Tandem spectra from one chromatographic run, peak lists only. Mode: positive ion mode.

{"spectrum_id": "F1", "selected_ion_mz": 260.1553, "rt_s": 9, "mass_to_charge": [109.0634, 100.9323, 118.9281, 116.9888, 123.0765, 100.9683, 103.9361, 126.9055, 113.9689, 149.0556], "h": [100, 99, 77, 74, 64, 64, 59, 49, 46, 44]}

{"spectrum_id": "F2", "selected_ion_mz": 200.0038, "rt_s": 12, "mass_to_charge": [107.0825, 100.9320, 100.9643, 105.0430, 158.0935, 144.0676, 164.1066, 103.0275, 169.0681, 127.8668], "h": [100, 80, 42, 40, 38, 34, 33, 30, 30, 28]}

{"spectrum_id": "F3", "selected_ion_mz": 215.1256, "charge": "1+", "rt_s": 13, "mass_to_charge": [131.0660, 122.9413, 100.9334, 158.0819, 122.0621, 103.0192, 132.0576, 104.9667, 109.0611, 101.0786], "h": [100, 78, 76, 74, 64, 54, 53, 44, 36, 34]}

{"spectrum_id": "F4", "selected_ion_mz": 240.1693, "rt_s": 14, "mass_to_charge": [110.0964, 100.9321, 120.9512, 101.9479, 134.8862, 100.9697, 116.9882, 181.0647, 155.1139, 119.0144], "h": [100, 87, 61, 52, 31, 25, 24, 23, 22, 21]}

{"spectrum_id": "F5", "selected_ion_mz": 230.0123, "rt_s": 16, "mass_to_charge": [134.8892, 104.9605, 122.9676, 109.0987, 109.0637, 136.8853, 101.9351, 134.9207, 108.0808, 152.9040], "h": [100, 44, 43, 36, 35, 35, 34, 33, 29, 29]}

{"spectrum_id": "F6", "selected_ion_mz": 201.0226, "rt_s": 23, "mass_to_charge": [118.0697, 100.9261, 123.0818, 120.9579, 109.0592, 108.0802, 114.9473, 162.8374, 113.9527, 129.0682], "h": [100, 95, 73, 70, 62, 54, 54, 51, 50, 45]}

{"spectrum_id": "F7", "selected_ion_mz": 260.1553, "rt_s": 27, "mass_to_charge": [122.9417, 128.9418, 123.0783, 192.0480, 121.0891, 100.9347, 120.9545, 174.0937, 109.0960, 178.0580], "h": [100, 63, 53, 50, 48, 40, 40, 39, 37, 36]}

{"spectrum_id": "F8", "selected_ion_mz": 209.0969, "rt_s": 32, "mass_to_charge": [117.0629, 134.0955, 152.0551, 102.9963, 117.9426, 101.9688, 120.9745, 108.0499, 166.0469, 133.8702], "h": [100, 87, 53, 40, 39, 39, 36, 35, 30, 29]}

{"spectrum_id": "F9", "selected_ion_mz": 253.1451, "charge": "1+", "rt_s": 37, "mass_to_charge": [116.9879, 107.0749, 119.0064, 120.9459, 212.1431, 109.0283, 107.0976, 136.9322, 117.0078, 178.9337], "h": [100, 94, 69, 63, 61, 50, 46, 45, 44, 41]}

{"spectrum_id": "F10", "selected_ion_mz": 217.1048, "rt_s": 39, "mass_to_charge": [123.0833, 122.9411, 118.0667, 113.9681, 121.0611, 181.9904, 144.0754, 121.0245, 147.0847, 111.9674], "h": [100, 85, 85, 83, 83, 78, 75, 63, 62, 59]}

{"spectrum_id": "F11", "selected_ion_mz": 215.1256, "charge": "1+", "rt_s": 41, "mass_to_charge": [109.1002, 118.9304, 100.9328, 146.0712, 128.0599, 140.9534, 101.9475, 130.9584, 120.9536, 122.9391], "h": [100, 99, 84, 80, 69, 61, 58, 45, 44, 38]}

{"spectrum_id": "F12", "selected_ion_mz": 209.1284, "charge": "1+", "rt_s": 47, "mass_to_charge": [134.8922, 107.0447, 121.1035, 131.0727, 106.0719, 107.0681, 126.9427, 114.0360, 102.0161, 181.0793], "h": [100, 65, 46, 35, 35, 34, 34, 34, 28, 27]}

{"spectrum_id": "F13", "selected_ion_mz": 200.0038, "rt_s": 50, "mass_to_charge": [131.9211, 117.0572, 100.9312, 104.0581, 111.9800, 105.0635, 108.0360, 129.8630, 102.9436, 140.9479], "h": [100, 96, 72, 68, 65, 60, 55, 49, 46, 39]}

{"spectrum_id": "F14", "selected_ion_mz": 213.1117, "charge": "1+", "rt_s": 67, "mass_to_charge": [128.0578, 100.9313, 116.9776, 194.0501, 122.9394, 119.0805, 139.0506, 117.9593, 148.0714, 138.0583], "h": [100, 69, 66, 64, 58, 52, 50, 47, 41, 39]}

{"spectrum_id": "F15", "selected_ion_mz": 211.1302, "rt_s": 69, "mass_to_charge": [109.0587, 134.8908, 120.9759, 117.0693, 143.0773, 118.9167, 102.0268, 143.0986, 128.0568, 132.8868], "h": [100, 87, 49, 47, 44, 35, 35, 34, 33, 32]}

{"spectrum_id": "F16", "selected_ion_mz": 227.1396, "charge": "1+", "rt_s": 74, "mass_to_charge": [100.9305, 123.0789, 105.0655, 109.0637, 107.0847, 110.0704, 100.9737, 132.0464, 120.9801, 153.0391], "h": [100, 37, 37, 35, 25, 22, 20, 17, 16, 16]}

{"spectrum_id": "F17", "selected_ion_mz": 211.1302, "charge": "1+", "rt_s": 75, "mass_to_charge": [120.9542, 134.8919, 117.0673, 144.9033, 108.9092, 121.9717, 105.0282, 108.0514, 105.0719, 112.9552], "h": [100, 96, 89, 69, 59, 49, 43, 40, 39, 35]}

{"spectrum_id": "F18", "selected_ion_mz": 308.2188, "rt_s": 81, "mass_to_charge": [110.0706, 114.0912, 124.0721, 113.1087, 139.0325, 137.9995, 164.9949, 164.8677, 144.0751, 112.1220], "h": [100, 78, 46, 45, 42, 34, 29, 29, 25, 25]}

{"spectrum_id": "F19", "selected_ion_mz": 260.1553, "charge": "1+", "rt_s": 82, "mass_to_charge": [100.9330, 122.9387, 114.9683, 109.0999, 133.0809, 119.0823, 155.0208, 112.9191, 109.0613, 121.0581], "h": [100, 41, 37, 36, 32, 30, 27, 26, 25, 25]}

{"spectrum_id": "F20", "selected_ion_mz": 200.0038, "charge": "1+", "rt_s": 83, "mass_to_charge": [112.1121, 114.9546, 114.9872, 120.9557, 106.0218, 102.9435, 100.9504, 130.0598, 130.0797, 144.9312], "h": [100, 77, 54, 46, 44, 39, 37, 35, 35, 32]}

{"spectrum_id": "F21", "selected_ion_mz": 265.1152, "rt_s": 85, "mass_to_charge": [122.0723, 144.0459, 113.0311, 126.0383, 123.0755, 145.0466, 146.0390, 114.0359, 122.1512, 110.0697], "h": [100, 37, 31, 14, 8, 6, 6, 4, 4, 3]}

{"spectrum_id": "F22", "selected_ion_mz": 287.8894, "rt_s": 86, "mass_to_charge": [128.8696, 100.9322, 110.0711, 172.8622, 112.8752, 130.8725, 114.8742, 109.9725, 100.9579, 137.9931], "h": [100, 62, 49, 39, 35, 32, 22, 22, 21, 19]}

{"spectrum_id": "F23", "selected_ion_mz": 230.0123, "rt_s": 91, "mass_to_charge": [100.9329, 100.9490, 109.0701, 102.9500, 117.9624, 205.0874, 100.9723, 112.0785, 116.9671, 102.9733], "h": [100, 79, 65, 59, 30, 27, 26, 26, 23, 19]}

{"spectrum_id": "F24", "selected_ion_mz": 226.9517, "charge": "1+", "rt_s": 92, "mass_to_charge": [110.0712, 111.0744, 122.0699, 100.9526, 112.0521, 197.9847, 164.0789, 101.1386, 148.1424, 143.1679], "h": [100, 39, 11, 11, 9, 5, 4, 4, 3, 3]}

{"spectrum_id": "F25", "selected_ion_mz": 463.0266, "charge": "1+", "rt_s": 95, "mass_to_charge": [191.0734, 164.9188, 192.0763, 200.0391, 186.9094, 191.1915, 134.0228, 173.0298], "h": [100, 16, 10, 9, 6, 5, 4, 4]}

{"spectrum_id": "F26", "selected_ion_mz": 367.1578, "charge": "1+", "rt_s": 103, "mass_to_charge": [140.0683, 191.0505, 164.9308, 194.0175, 186.9097, 130.0189, 110.0698, 110.0942, 191.1465, 142.9679], "h": [100, 37, 18, 9, 9, 6, 5, 5, 4, 4]}

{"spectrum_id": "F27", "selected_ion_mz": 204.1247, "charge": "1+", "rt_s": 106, "mass_to_charge": [129.0777, 145.0986, 135.0920, 144.1003, 161.1005, 102.0332, 136.0981, 102.0805, 100.0749, 145.1466], "h": [100, 47, 39, 34, 31, 17, 15, 15, 14, 13]}

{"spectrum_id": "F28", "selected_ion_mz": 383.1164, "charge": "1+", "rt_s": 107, "mass_to_charge": [203.0503, 158.1181, 120.0014, 150.0121, 149.0161, 154.9688, 164.9265, 136.0538, 244.0938, 192.0597], "h": [100, 84, 71, 51, 47, 38, 38, 24, 20, 18]}

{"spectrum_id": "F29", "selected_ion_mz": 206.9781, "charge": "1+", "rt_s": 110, "mass_to_charge": [103.0538, 120.0795, 146.0607, 104.0568, 118.0633, 117.0556, 132.0510, 121.0811, 135.0862, 119.0627], "h": [100, 44, 18, 16, 14, 13, 9, 8, 5, 5]}

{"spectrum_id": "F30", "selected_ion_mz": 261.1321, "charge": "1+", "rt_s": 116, "mass_to_charge": [104.1054, 118.0825, 117.0607, 132.0771, 109.0847, 121.0744, 144.0892, 100.0325, 103.0177, 119.0732], "h": [100, 58, 34, 28, 25, 22, 22, 21, 21, 19]}

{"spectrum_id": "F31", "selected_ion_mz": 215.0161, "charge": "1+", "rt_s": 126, "mass_to_charge": [118.0828, 128.0445, 133.9244, 160.1039, 126.0269, 143.0733, 170.0876, 126.0555, 151.0694, 119.0567], "h": [100, 81, 75, 45, 31, 30, 28, 27, 26, 25]}

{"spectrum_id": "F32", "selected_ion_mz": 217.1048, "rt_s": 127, "mass_to_charge": [118.0885, 109.9765, 100.9595, 122.1010, 110.0691, 117.0673, 105.0675, 133.9316, 100.9957, 145.0843], "h": [100, 70, 65, 63, 60, 54, 53, 45, 34, 34]}

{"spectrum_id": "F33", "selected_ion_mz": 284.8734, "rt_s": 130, "mass_to_charge": [112.0516, 105.0115, 138.9689, 140.9675, 120.9966, 164.9185, 152.9007, 137.9679, 121.9853, 102.9480], "h": [100, 42, 39, 38, 34, 29, 26, 22, 22, 20]}

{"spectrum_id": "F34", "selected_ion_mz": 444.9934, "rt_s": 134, "mass_to_charge": [188.0723, 146.0619, 189.0728, 144.0778, 142.9403, 118.0663, 164.9197, 132.0825, 118.0883, 270.0551], "h": [100, 97, 28, 26, 23, 21, 20, 17, 14, 12]}

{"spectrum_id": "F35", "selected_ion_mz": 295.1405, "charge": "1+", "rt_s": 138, "mass_to_charge": [120.0791, 103.0532, 130.0672, 121.0864, 143.0735, 103.0838, 132.0494, 136.9243, 115.9661, 134.8847], "h": [100, 29, 16, 14, 13, 11, 10, 8, 8, 8]}

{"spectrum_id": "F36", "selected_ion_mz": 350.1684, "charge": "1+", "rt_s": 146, "mass_to_charge": [152.9060, 128.0538, 106.9918, 130.8814, 161.8829, 122.0889, 185.0492, 145.0975, 164.9270, 171.0245], "h": [100, 84, 29, 29, 28, 28, 27, 27, 25, 24]}

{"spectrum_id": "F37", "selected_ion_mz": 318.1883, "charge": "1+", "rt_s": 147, "mass_to_charge": [100.9278, 136.9265, 138.9153, 158.0727, 122.9855, 125.0571, 117.0581, 124.0450, 180.9072, 120.0764], "h": [100, 76, 56, 50, 49, 48, 42, 42, 39, 38]}

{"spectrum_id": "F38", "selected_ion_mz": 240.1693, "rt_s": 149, "mass_to_charge": [110.0947, 109.0638, 126.0664, 142.9577, 155.1142, 126.1249, 108.0756, 153.0686, 112.9214, 128.0751], "h": [100, 41, 33, 30, 27, 27, 26, 24, 24, 20]}

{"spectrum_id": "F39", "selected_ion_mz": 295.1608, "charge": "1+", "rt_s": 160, "mass_to_charge": [136.9257, 106.9992, 152.9043, 152.9978, 107.0765, 130.9882, 119.0138, 177.9191, 186.8794, 173.8633], "h": [100, 81, 50, 49, 44, 43, 39, 37, 35, 35]}

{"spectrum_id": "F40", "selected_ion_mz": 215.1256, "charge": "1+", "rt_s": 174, "mass_to_charge": [122.9372, 154.0737, 111.0456, 100.9262, 116.0712, 135.9288, 105.9637, 119.0849, 113.9548, 123.0818], "h": [100, 88, 70, 59, 59, 53, 34, 33, 33, 32]}

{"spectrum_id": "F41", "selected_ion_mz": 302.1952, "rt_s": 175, "mass_to_charge": [123.0853, 121.0652, 165.0943, 170.0862, 108.0847, 108.9708, 111.0359, 117.0612, 130.0572, 137.0886], "h": [100, 80, 78, 75, 70, 63, 59, 49, 42, 40]}

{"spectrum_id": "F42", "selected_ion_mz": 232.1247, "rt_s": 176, "mass_to_charge": [134.8885, 113.9629, 111.0759, 121.0925, 109.0939, 101.0186, 109.0616, 158.0928, 135.0696, 134.0978], "h": [100, 75, 52, 33, 33, 31, 30, 28, 27, 25]}

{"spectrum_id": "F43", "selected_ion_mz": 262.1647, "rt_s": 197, "mass_to_charge": [111.0414, 121.1001, 175.0726, 109.0576, 123.0739, 111.0799, 162.0804, 133.0351, 109.0278, 112.9643], "h": [100, 82, 65, 65, 64, 56, 54, 51, 46, 45]}

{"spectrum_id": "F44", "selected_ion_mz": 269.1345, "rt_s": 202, "mass_to_charge": [111.0444, 162.0877, 140.9610, 100.9286, 152.8994, 123.0789, 130.0753, 101.9287, 117.0578, 134.8920], "h": [100, 67, 60, 55, 55, 46, 46, 44, 43, 42]}

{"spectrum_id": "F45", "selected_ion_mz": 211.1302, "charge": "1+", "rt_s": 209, "mass_to_charge": [131.9277, 105.0689, 139.0492, 107.0432, 114.9882, 118.9178, 104.0686, 108.0920, 122.9453, 140.8743], "h": [100, 71, 42, 35, 31, 30, 29, 28, 23, 21]}

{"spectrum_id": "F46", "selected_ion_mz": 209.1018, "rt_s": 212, "mass_to_charge": [119.0829, 138.1191, 120.0532, 102.0312, 130.0274, 148.0884, 118.9181, 108.0797, 176.0968, 154.0720], "h": [100, 72, 70, 62, 55, 55, 53, 51, 50, 50]}

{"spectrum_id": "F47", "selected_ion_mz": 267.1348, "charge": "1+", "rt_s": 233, "mass_to_charge": [115.0531, 113.9722, 136.0846, 105.0737, 110.9872, 166.0542, 131.0618, 119.0067, 102.9926, 100.9271], "h": [100, 91, 90, 89, 80, 73, 69, 67, 63, 62]}

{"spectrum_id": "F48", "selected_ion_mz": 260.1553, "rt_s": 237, "mass_to_charge": [109.0595, 110.9809, 122.9646, 111.0803, 119.0863, 230.1217, 112.0777, 101.0183, 107.0683, 180.9578], "h": [100, 91, 85, 82, 81, 79, 75, 64, 56, 54]}

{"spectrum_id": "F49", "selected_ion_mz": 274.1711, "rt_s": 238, "mass_to_charge": [107.0838, 105.0633, 148.9075, 140.9496, 172.9510, 151.0708, 111.0767, 100.9275, 114.9835, 111.0465], "h": [100, 96, 87, 82, 80, 78, 76, 74, 73, 73]}

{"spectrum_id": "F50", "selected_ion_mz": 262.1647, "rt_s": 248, "mass_to_charge": [109.0567, 168.0431, 130.0703, 133.0415, 122.9335, 123.0829, 121.0996, 114.9855, 144.9117, 151.0509], "h": [100, 94, 88, 86, 84, 82, 80, 76, 69, 65]}

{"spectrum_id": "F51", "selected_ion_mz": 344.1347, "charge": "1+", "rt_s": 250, "mass_to_charge": [144.0550, 119.0843, 175.9473, 123.0785, 119.0429, 144.9153, 113.0627, 211.1070, 193.8950, 182.8828], "h": [100, 91, 79, 68, 67, 62, 55, 54, 48, 45]}

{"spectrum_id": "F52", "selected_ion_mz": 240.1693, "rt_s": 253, "mass_to_charge": [110.0940, 120.9523, 100.9327, 103.0522, 109.0870, 160.0685, 204.7964, 136.9190, 195.1491, 134.0549], "h": [100, 59, 49, 48, 46, 35, 35, 33, 33, 33]}

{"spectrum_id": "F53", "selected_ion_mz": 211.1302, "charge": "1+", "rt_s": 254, "mass_to_charge": [109.0673, 131.9298, 117.0618, 121.0798, 111.0771, 120.9590, 138.0639, 103.0528, 134.8972, 130.9344], "h": [100, 67, 54, 50, 50, 45, 43, 42, 37, 35]}

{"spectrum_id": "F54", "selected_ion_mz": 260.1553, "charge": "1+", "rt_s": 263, "mass_to_charge": [123.0806, 101.0655, 122.9443, 114.9885, 111.0831, 124.0815, 107.0839, 208.0854, 136.8475, 101.0183], "h": [100, 68, 65, 62, 58, 56, 51, 48, 45, 41]}

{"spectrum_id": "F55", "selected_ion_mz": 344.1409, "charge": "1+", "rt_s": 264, "mass_to_charge": [119.0868, 160.9563, 170.0980, 178.9929, 122.0902, 136.9910, 174.9402, 153.0312, 144.1036, 104.9996], "h": [100, 53, 41, 41, 39, 31, 31, 27, 26, 26]}

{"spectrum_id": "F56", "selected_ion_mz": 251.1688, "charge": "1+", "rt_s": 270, "mass_to_charge": [134.8885, 105.0656, 123.0770, 119.0850, 130.9236, 116.9703, 152.9005, 105.0081, 174.0579, 146.0892], "h": [100, 46, 40, 35, 30, 29, 28, 27, 26, 25]}

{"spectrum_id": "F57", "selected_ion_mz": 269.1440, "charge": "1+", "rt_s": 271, "mass_to_charge": [111.0338, 100.9286, 116.9941, 105.0667, 152.9015, 114.9492, 109.0980, 107.0828, 135.8673, 122.9656], "h": [100, 88, 41, 40, 37, 36, 35, 34, 33, 31]}

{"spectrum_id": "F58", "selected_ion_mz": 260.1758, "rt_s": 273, "mass_to_charge": [105.0694, 100.9522, 106.9509, 109.0642, 140.1109, 207.0355, 122.0856, 201.1175, 116.9830, 130.9717], "h": [100, 88, 74, 70, 69, 51, 51, 49, 47, 43]}

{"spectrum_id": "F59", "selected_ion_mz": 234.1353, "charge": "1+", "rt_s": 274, "mass_to_charge": [134.8943, 118.9179, 121.0662, 106.0633, 136.8900, 141.0631, 146.0925, 107.0679, 133.8878, 159.1010], "h": [100, 36, 24, 24, 21, 15, 14, 14, 14, 14]}

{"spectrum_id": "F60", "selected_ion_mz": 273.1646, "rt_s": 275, "mass_to_charge": [111.0423, 111.0812, 148.9022, 114.9429, 109.1005, 152.9008, 120.9925, 128.0579, 104.9540, 138.9587], "h": [100, 96, 88, 81, 72, 65, 54, 51, 46, 45]}

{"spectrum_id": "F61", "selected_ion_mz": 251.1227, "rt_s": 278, "mass_to_charge": [116.9959, 123.0455, 103.0611, 119.0888, 135.0993, 107.0932, 152.0696, 115.0463, 168.0871, 120.9569], "h": [100, 72, 51, 50, 44, 44, 43, 43, 42, 41]}

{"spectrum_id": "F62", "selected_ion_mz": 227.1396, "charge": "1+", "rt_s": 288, "mass_to_charge": [123.0866, 109.0646, 121.0959, 104.9537, 112.0485, 100.9325, 120.9544, 100.9608, 130.0767, 152.9017], "h": [100, 80, 77, 77, 76, 76, 68, 65, 65, 64]}

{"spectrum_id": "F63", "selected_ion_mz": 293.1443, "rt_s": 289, "mass_to_charge": [134.8900, 118.9255, 123.0566, 116.9606, 160.0490, 157.0875, 146.0531, 119.0793, 119.0531, 153.9037], "h": [100, 99, 89, 88, 85, 67, 61, 60, 59, 57]}

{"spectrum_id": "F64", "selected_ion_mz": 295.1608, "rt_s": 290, "mass_to_charge": [154.9624, 171.0425, 136.9254, 129.9758, 121.0580, 147.0691, 136.0608, 147.0958, 120.0758, 134.9014], "h": [100, 98, 97, 84, 82, 81, 79, 74, 73, 71]}

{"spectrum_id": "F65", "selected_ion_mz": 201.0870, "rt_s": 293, "mass_to_charge": [107.0657, 123.0754, 108.0470, 100.9297, 102.0393, 116.9797, 105.0279, 112.1191, 171.0551, 123.1046], "h": [100, 97, 94, 90, 90, 73, 67, 67, 57, 56]}

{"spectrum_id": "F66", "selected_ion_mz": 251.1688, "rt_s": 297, "mass_to_charge": [105.0675, 121.0614, 107.0820, 148.9010, 110.0727, 158.9171, 122.0621, 124.9939, 158.9360, 119.0788], "h": [100, 49, 41, 40, 37, 31, 29, 25, 24, 22]}

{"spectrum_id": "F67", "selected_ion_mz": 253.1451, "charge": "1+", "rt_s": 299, "mass_to_charge": [116.9907, 117.0711, 135.0850, 111.0746, 111.0292, 138.9620, 122.0726, 104.9562, 149.0595, 176.0820], "h": [100, 61, 57, 55, 54, 43, 40, 39, 38, 36]}

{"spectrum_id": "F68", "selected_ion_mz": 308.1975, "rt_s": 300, "mass_to_charge": [196.1314, 123.0818, 169.0426, 197.1338, 121.0978, 110.9869, 118.9177, 136.9348, 125.1075, 124.0928], "h": [100, 40, 29, 26, 20, 19, 18, 16, 14, 12]}

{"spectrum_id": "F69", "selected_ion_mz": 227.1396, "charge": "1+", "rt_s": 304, "mass_to_charge": [100.9325, 100.9546, 105.0665, 122.9394, 115.0530, 109.0683, 123.0715, 134.8882, 122.9643, 112.0492], "h": [100, 84, 71, 64, 57, 56, 56, 44, 32, 31]}

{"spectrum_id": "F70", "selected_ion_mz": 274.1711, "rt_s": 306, "mass_to_charge": [113.9667, 119.0815, 137.0956, 172.9531, 100.9348, 118.9196, 107.0810, 133.0658, 131.0848, 111.0764], "h": [100, 65, 54, 53, 52, 50, 43, 39, 37, 36]}

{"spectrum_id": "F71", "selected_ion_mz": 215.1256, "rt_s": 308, "mass_to_charge": [120.9474, 100.9560, 124.0837, 105.0647, 100.9866, 112.9672, 134.8813, 123.0747, 142.0695, 119.0628], "h": [100, 82, 70, 64, 48, 47, 43, 42, 42, 42]}

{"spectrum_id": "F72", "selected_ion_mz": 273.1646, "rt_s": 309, "mass_to_charge": [120.9522, 172.9604, 140.9453, 111.0474, 105.0688, 123.1054, 144.9554, 101.0317, 123.0735, 162.8985], "h": [100, 73, 70, 55, 55, 55, 49, 49, 48, 38]}

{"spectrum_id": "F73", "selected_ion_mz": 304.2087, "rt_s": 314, "mass_to_charge": [124.9860, 114.9500, 277.0496, 110.0657, 137.0505, 121.0950, 101.9268, 114.9844, 136.0784, 136.9208], "h": [100, 57, 54, 51, 47, 44, 42, 42, 40, 39]}

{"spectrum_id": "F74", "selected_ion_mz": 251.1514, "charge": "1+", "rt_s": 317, "mass_to_charge": [116.9968, 119.0846, 134.8891, 100.9288, 108.0491, 208.1166, 105.0727, 119.9756, 166.0616, 103.9516], "h": [100, 69, 63, 59, 53, 52, 48, 44, 40, 38]}

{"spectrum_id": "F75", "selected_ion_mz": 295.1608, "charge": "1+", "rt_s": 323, "mass_to_charge": [169.9658, 116.0617, 142.9444, 116.9900, 140.9519, 152.8968, 164.0442, 144.9243, 126.1058, 118.9197], "h": [100, 98, 87, 85, 83, 75, 73, 68, 66, 65]}

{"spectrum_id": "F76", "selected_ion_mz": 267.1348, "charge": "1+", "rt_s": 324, "mass_to_charge": [123.0770, 100.9290, 121.1031, 116.9937, 134.9023, 151.0717, 105.0712, 135.0832, 133.0986, 122.1132], "h": [100, 79, 58, 56, 46, 46, 42, 40, 37, 35]}

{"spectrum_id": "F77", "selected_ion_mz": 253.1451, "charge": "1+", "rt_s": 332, "mass_to_charge": [105.0667, 123.0786, 119.0895, 123.9782, 115.0512, 118.9188, 116.9952, 118.0666, 107.0450, 131.0453], "h": [100, 67, 63, 62, 61, 58, 55, 54, 41, 35]}

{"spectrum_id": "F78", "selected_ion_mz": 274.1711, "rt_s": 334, "mass_to_charge": [144.9145, 111.0440, 144.9499, 148.9056, 111.0804, 112.9640, 134.8894, 152.9072, 172.9535, 121.0986], "h": [100, 91, 71, 58, 57, 57, 51, 50, 48, 41]}

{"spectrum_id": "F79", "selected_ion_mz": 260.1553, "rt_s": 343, "mass_to_charge": [123.0800, 107.0814, 136.9305, 105.0684, 140.9559, 138.9112, 135.0759, 117.0013, 135.8676, 111.0439], "h": [100, 58, 54, 44, 44, 43, 43, 34, 32, 30]}

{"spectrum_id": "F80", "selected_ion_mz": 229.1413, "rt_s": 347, "mass_to_charge": [100.9280, 105.0700, 109.0634, 134.8933, 117.0668, 148.0759, 158.0740, 174.0878, 131.9327, 149.0896], "h": [100, 67, 54, 50, 39, 30, 29, 29, 29, 28]}

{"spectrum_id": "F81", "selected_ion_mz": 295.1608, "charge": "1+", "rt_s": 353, "mass_to_charge": [117.0683, 142.9879, 105.0325, 151.0421, 158.9672, 137.0978, 138.9602, 168.0723, 111.0877, 132.0908], "h": [100, 98, 86, 82, 77, 75, 64, 62, 60, 58]}

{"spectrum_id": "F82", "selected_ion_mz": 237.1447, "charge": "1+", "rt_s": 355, "mass_to_charge": [105.0685, 110.1019, 116.9886, 181.0613, 117.0658, 102.0288, 131.0246, 123.0786, 108.8970, 133.0100], "h": [100, 79, 76, 65, 65, 56, 50, 48, 45, 45]}

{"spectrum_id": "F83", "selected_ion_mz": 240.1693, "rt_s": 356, "mass_to_charge": [110.0958, 195.1446, 150.9682, 120.9685, 119.0791, 116.0458, 107.0554, 121.0930, 144.0804, 138.9551], "h": [100, 48, 39, 39, 34, 30, 30, 30, 26, 24]}

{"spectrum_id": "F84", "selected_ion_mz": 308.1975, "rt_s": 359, "mass_to_charge": [196.1261, 235.1294, 144.9163, 113.0783, 121.9684, 176.9144, 135.0484, 110.0942, 197.1376, 141.0673], "h": [100, 65, 56, 53, 43, 42, 35, 34, 34, 34]}

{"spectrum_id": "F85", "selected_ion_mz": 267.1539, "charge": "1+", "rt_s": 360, "mass_to_charge": [105.0660, 120.9529, 100.9303, 132.9007, 141.0547, 147.0780, 117.0072, 139.9537, 175.9814, 111.0842], "h": [100, 77, 62, 59, 46, 46, 45, 43, 43, 42]}

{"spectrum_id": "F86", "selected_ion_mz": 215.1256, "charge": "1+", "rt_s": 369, "mass_to_charge": [118.9222, 100.9548, 106.0765, 108.0544, 133.9254, 144.0832, 105.0669, 120.9466, 142.8949, 113.9674], "h": [100, 60, 56, 56, 48, 47, 45, 43, 39, 38]}

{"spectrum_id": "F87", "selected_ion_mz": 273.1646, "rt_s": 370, "mass_to_charge": [107.0841, 172.9574, 123.0734, 122.9657, 140.9547, 111.0430, 181.8629, 114.0616, 152.8974, 109.0593], "h": [100, 78, 74, 60, 48, 44, 41, 27, 27, 27]}

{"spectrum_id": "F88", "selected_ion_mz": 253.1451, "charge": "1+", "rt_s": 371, "mass_to_charge": [116.9938, 109.0641, 123.0853, 121.0654, 129.0661, 140.9217, 128.0531, 105.0636, 121.0898, 108.9960], "h": [100, 95, 86, 52, 47, 46, 41, 39, 38, 36]}

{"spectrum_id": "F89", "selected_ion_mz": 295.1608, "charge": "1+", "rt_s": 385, "mass_to_charge": [147.0917, 114.0641, 130.0241, 211.0918, 151.9164, 120.0832, 202.9103, 108.9908, 134.9128, 132.0899], "h": [100, 89, 78, 71, 68, 62, 61, 60, 56, 55]}

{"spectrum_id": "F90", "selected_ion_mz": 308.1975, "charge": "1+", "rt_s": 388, "mass_to_charge": [196.1302, 100.9276, 151.0522, 113.9772, 207.0580, 110.0952, 197.1297, 162.8293, 124.9344, 183.0615], "h": [100, 23, 23, 22, 20, 19, 18, 17, 16, 15]}

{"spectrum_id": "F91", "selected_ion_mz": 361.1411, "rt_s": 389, "mass_to_charge": [199.1236, 213.1048, 255.1163, 200.0974, 227.1156, 118.0539, 273.1294, 207.8652, 241.0931, 199.0790], "h": [100, 81, 66, 60, 54, 37, 37, 32, 30, 29]}

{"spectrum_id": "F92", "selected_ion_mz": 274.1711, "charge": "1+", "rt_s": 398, "mass_to_charge": [172.9501, 174.9609, 100.9262, 151.1091, 144.9604, 121.0284, 107.0873, 191.0107, 115.9514, 148.1196], "h": [100, 48, 40, 35, 30, 23, 22, 18, 18, 18]}

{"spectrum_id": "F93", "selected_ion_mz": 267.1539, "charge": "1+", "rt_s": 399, "mass_to_charge": [129.0661, 119.0836, 134.0348, 152.9014, 109.0694, 150.0827, 116.9931, 123.0776, 160.1171, 107.0427], "h": [100, 88, 68, 61, 59, 44, 44, 44, 42, 42]}

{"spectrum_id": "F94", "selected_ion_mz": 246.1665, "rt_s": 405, "mass_to_charge": [100.9296, 109.0646, 121.0630, 118.0621, 105.0686, 144.9126, 118.9201, 109.0929, 146.0679, 136.9941], "h": [100, 52, 46, 44, 44, 42, 37, 33, 31, 29]}

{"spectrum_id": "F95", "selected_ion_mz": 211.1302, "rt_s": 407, "mass_to_charge": [127.0344, 139.0407, 109.0651, 134.8944, 128.0518, 153.0577, 118.0776, 122.0259, 105.0693, 136.8892], "h": [100, 77, 73, 67, 63, 62, 46, 44, 44, 42]}

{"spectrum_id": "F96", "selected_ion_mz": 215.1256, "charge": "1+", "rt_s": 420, "mass_to_charge": [121.0661, 109.0980, 139.0684, 174.9480, 148.1078, 134.0678, 157.0746, 126.0373, 122.9471, 114.9796], "h": [100, 73, 73, 69, 62, 57, 53, 50, 41, 41]}

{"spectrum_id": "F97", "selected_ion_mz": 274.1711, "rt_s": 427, "mass_to_charge": [172.9586, 173.9627, 111.0784, 174.9522, 215.0024, 135.0776, 144.9122, 144.9595, 121.0625, 155.0594], "h": [100, 62, 50, 36, 35, 33, 33, 32, 31, 28]}

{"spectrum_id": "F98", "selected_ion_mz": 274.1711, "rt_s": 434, "mass_to_charge": [172.9553, 144.9545, 105.0667, 108.9826, 111.0807, 100.9324, 121.0968, 145.9461, 107.0922, 188.9017], "h": [100, 66, 48, 46, 42, 40, 29, 29, 24, 23]}

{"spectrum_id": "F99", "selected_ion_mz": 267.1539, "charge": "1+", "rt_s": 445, "mass_to_charge": [123.0772, 160.0832, 105.0726, 121.1037, 134.8951, 123.0501, 147.0804, 130.0749, 155.8546, 119.0882], "h": [100, 93, 89, 89, 82, 81, 79, 73, 69, 68]}

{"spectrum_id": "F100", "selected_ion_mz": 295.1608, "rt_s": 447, "mass_to_charge": [105.9836, 123.0829, 150.8907, 121.0998, 118.9189, 101.0155, 115.0558, 138.9287, 119.0111, 235.0665], "h": [100, 97, 95, 94, 91, 91, 77, 75, 71, 70]}

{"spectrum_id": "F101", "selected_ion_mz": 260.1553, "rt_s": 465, "mass_to_charge": [105.0679, 123.0836, 107.0637, 113.0548, 118.9193, 148.9505, 131.0691, 109.0617, 110.0681, 109.1007], "h": [100, 70, 53, 53, 39, 38, 38, 34, 33, 30]}

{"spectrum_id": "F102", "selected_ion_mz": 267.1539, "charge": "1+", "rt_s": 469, "mass_to_charge": [105.0666, 133.0630, 165.0372, 143.0826, 113.0583, 116.9977, 126.0936, 123.0745, 109.0947, 125.0569], "h": [100, 100, 96, 91, 91, 89, 88, 83, 76, 76]}

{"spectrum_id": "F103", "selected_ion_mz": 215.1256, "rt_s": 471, "mass_to_charge": [140.9473, 145.9407, 143.0614, 123.0822, 109.0998, 199.1160, 133.9314, 100.9433, 116.0537, 129.0627], "h": [100, 96, 90, 88, 83, 79, 65, 63, 60, 59]}

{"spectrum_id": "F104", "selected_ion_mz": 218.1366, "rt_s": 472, "mass_to_charge": [100.9601, 115.0473, 117.0570, 123.0741, 109.0932, 102.9985, 158.0899, 123.0381, 160.1149, 156.0819], "h": [100, 51, 44, 39, 38, 33, 33, 32, 29, 28]}

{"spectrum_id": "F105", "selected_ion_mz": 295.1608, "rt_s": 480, "mass_to_charge": [164.1018, 188.8796, 141.0513, 114.9562, 120.9566, 158.9355, 122.0809, 125.0563, 178.0826, 157.1043], "h": [100, 93, 83, 80, 74, 74, 74, 72, 70, 67]}

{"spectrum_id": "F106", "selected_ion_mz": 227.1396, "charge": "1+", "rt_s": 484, "mass_to_charge": [100.9534, 106.0727, 105.0673, 134.8930, 100.9286, 109.0667, 103.0506, 139.1121, 132.9028, 123.0764], "h": [100, 78, 70, 57, 57, 47, 40, 31, 26, 22]}

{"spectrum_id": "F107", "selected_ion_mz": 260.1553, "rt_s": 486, "mass_to_charge": [109.0676, 105.0674, 134.1040, 109.0970, 118.9159, 123.0753, 145.0996, 130.0735, 111.0413, 141.8826], "h": [100, 72, 65, 60, 58, 56, 50, 49, 42, 40]}

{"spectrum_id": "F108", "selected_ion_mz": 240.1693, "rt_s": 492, "mass_to_charge": [105.0669, 126.1235, 155.1141, 164.0688, 116.9946, 111.0822, 152.8996, 110.0923, 117.0683, 120.9530], "h": [100, 58, 56, 55, 48, 47, 46, 45, 39, 38]}

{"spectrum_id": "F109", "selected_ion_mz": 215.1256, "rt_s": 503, "mass_to_charge": [120.9551, 109.0617, 142.0670, 132.0562, 111.0809, 122.9716, 137.0887, 109.1042, 122.9395, 139.0721], "h": [100, 88, 75, 71, 69, 52, 50, 49, 48, 41]}

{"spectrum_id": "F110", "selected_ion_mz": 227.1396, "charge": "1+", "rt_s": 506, "mass_to_charge": [100.9301, 100.9636, 123.0798, 107.0834, 109.0668, 134.8901, 121.0672, 120.9543, 133.0895, 114.0602], "h": [100, 67, 59, 56, 54, 50, 35, 35, 34, 29]}

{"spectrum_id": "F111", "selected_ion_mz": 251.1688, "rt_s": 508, "mass_to_charge": [111.0597, 153.0669, 116.9904, 134.8959, 102.9768, 109.0720, 119.0842, 182.1121, 103.0172, 127.9502], "h": [100, 87, 86, 83, 80, 75, 71, 61, 58, 55]}

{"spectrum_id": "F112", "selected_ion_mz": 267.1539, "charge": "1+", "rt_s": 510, "mass_to_charge": [129.0669, 118.9165, 105.0700, 166.9595, 114.9480, 134.8892, 102.9813, 102.9458, 163.0847, 109.0649], "h": [100, 52, 48, 45, 39, 39, 28, 28, 26, 26]}

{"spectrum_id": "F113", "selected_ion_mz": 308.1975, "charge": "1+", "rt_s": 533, "mass_to_charge": [196.1283, 197.1319, 107.0894, 149.0983, 121.0585, 230.1143, 200.9180, 151.0109, 118.9452, 119.9756], "h": [100, 26, 22, 22, 22, 20, 19, 16, 15, 14]}

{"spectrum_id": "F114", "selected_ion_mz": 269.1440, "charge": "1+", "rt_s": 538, "mass_to_charge": [111.0429, 111.0760, 107.0847, 109.0646, 145.0066, 152.8983, 149.0897, 119.0845, 147.0801, 110.9921], "h": [100, 60, 56, 38, 38, 38, 35, 35, 32, 31]}

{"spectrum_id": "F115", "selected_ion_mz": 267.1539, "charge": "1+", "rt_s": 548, "mass_to_charge": [119.0831, 100.9296, 117.0686, 123.0673, 116.9933, 150.1246, 130.0745, 105.0672, 107.0816, 151.1108], "h": [100, 94, 66, 64, 54, 52, 47, 46, 45, 39]}

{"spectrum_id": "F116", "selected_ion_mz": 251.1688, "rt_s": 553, "mass_to_charge": [128.0620, 196.1073, 107.0820, 119.0850, 112.9691, 119.0130, 123.0420, 132.9039, 138.0906, 134.8983], "h": [100, 88, 88, 79, 72, 70, 68, 63, 63, 62]}

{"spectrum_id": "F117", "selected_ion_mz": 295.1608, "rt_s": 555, "mass_to_charge": [130.9235, 123.0775, 130.9593, 139.0762, 200.9129, 195.0388, 100.9288, 138.0779, 145.1030, 157.0996], "h": [100, 98, 84, 79, 62, 61, 60, 57, 55, 55]}

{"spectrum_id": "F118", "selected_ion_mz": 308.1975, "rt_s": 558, "mass_to_charge": [196.1355, 108.0856, 123.0544, 100.9897, 101.0574, 197.1312, 132.9031, 107.0423, 130.9192, 131.9429], "h": [100, 37, 31, 29, 24, 22, 20, 20, 18, 17]}

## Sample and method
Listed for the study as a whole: rat, mouse
MS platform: 6530 QTOF/MS
Preparation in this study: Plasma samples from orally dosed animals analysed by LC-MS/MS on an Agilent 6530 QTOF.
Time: 4 h
Material: plasma
Project: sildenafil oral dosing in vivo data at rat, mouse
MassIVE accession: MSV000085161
